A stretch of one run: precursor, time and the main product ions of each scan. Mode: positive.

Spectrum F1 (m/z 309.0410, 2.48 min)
m/z (Th)	norm. int.
249.1337	100
263.2206	93
233.2823	67
264.1853	58
166.0774	49
211.2597	46
273.2823	44
99.0157	42
235.1068	40
227.0757	35
230.2729	34
175.1169	31
193.2166	27
168.0562	21
165.0145	18
117.0615	15
210.1909	12
123.0717	12
189.0421	11
295.7193	10
248.1652	9

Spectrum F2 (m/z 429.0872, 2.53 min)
m/z (Th)	norm. int.
341.1115	100
318.9516	47
411.0781	18
359.1715	17
420.2901	13
270.2694	11
402.0321	9
285.1666	9
331.0580	6
277.2635	6
219.2364	6
266.2224	6
310.1038	6
412.8090	5
271.2069	5
371.0794	5
297.1906	5
195.2325	5
201.0805	5
349.1360	4
241.0965	4
385.0243	4
342.1282	4
214.0304	4
299.2273	4
392.3716	4
267.1060	4
385.8959	3

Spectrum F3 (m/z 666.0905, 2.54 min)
m/z (Th)	norm. int.
631.0554	100
649.2933	72
609.4336	33
657.1304	22
495.3577	15
606.1185	13
553.5486	13
566.8427	12
610.3870	11
568.4420	11
635.4305	10
432.4171	10
577.0971	9
281.0225	6
526.0906	5
362.3291	4
647.9698	4
555.3585	4
603.1150	3
613.1307	3
639.9083	3
220.8304	2
649.9495	2
441.1738	2

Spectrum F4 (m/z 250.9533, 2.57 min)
m/z (Th)	norm. int.
174.9792	100
171.2099	42
109.1475	37
191.0371	36
59.0377	21
173.0872	17
228.0893	16
209.1844	16
177.8106	15
207.1345	15
118.9432	13
193.0946	11
95.1144	10
163.0464	8
186.9666	7
99.0199	6

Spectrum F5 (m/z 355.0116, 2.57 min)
m/z (Th)	norm. int.
355.0117	100
247.0918	12
294.9915	12
309.0046	11
261.0235	9
285.0106	8
277.7271	5
149.9776	4
99.9805	4
292.0980	4
307.1583	4

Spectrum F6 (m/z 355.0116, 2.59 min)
m/z (Th)	norm. int.
337.1903	100
293.1717	49
261.1386	29
295.0650	23
167.0326	22
318.9992	18
310.1212	18
254.9445	18
235.2705	16
103.1087	15
337.9653	14
275.1013	14
239.2600	12
229.1145	11
325.1210	11
266.9388	11
277.2737	11
298.2413	11
289.3238	10
275.9574	10
209.1180	8
243.1263	8
313.0189	7
257.0735	6
207.2165	6
223.1120	5
137.0708	5
282.7213	4

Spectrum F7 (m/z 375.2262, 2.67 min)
m/z (Th)	norm. int.
317.1620	100
357.2533	62
331.1845	15
329.3269	14
330.1700	13
358.1320	13
255.2391	10
296.0896	9
275.0379	8
368.2030	7
258.2589	7
115.9860	7
339.0053	7
343.3356	7
136.0716	7
361.3304	6
229.2872	6
359.0589	5
318.1671	5
235.0878	5
270.3213	4
362.1565	4
341.1969	4
228.1466	4
293.1939	4
218.0799	4
161.1112	3
312.1613	3

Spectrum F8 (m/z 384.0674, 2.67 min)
m/z (Th)	norm. int.
366.3425	100
339.2789	49
352.1921	42
367.2740	39
365.4202	39
326.2636	37
321.2499	25
293.2309	16
338.2676	16
375.7910	15
340.2317	14
249.1003	14
300.2328	13
158.1388	10
289.0168	10
322.3269	10
109.0864	10
283.1862	9
304.3494	9
364.1340	9
162.1088	8
226.1540	8
199.2034	7
345.7661	7
227.1258	7
272.1353	7
342.2133	7
145.1112	7

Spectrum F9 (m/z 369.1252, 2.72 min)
m/z (Th)	norm. int.
162.0385	100
219.0592	46
160.0428	40
337.1031	27
161.0465	22
222.0376	16
218.0678	13
217.0643	12
116.0705	8
208.0968	8
176.0708	8
236.0529	8
220.0429	6
221.0462	6
116.0328	6
234.0580	6
203.0815	6
336.1089	6
202.0330	5
319.0914	4
369.1293	4
91.0541	3
114.0370	3
235.0618	2
174.0380	2

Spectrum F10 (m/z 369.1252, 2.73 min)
m/z (Th)	norm. int.
161.9587	100
159.9780	34
337.1366	24
160.9759	24
208.0394	18
209.0320	7
234.0723	6
210.1110	5
336.1398	3
115.9982	3
351.1756	3

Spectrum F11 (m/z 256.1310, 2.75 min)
m/z (Th)	norm. int.
174.1489	100
256.1310	20
156.1383	12

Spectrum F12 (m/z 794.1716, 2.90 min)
m/z (Th)	norm. int.
429.0801	100
720.1204	65
588.0328	23
350.0836	18
428.0060	12
716.3199	12
749.4188	10
776.5062	8
731.4795	8
544.2054	6
681.3138	5
717.6711	5
355.1591	3
646.2069	3
718.6400	3
329.1406	3
759.5927	3
758.4951	3
777.4911	3
354.0686	3
713.4322	3
715.6008	3
608.7214	3
642.2578	3
616.5619	3
429.9189	3
503.1418	2
466.2301	2

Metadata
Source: Homo sapiens
MS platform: LTQ Orbitrap Velos
Time: 36 h
Method: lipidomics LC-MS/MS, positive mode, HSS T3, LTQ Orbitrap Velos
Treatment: mock infection (no virus)
Material: primary lung fibroblasts
Study: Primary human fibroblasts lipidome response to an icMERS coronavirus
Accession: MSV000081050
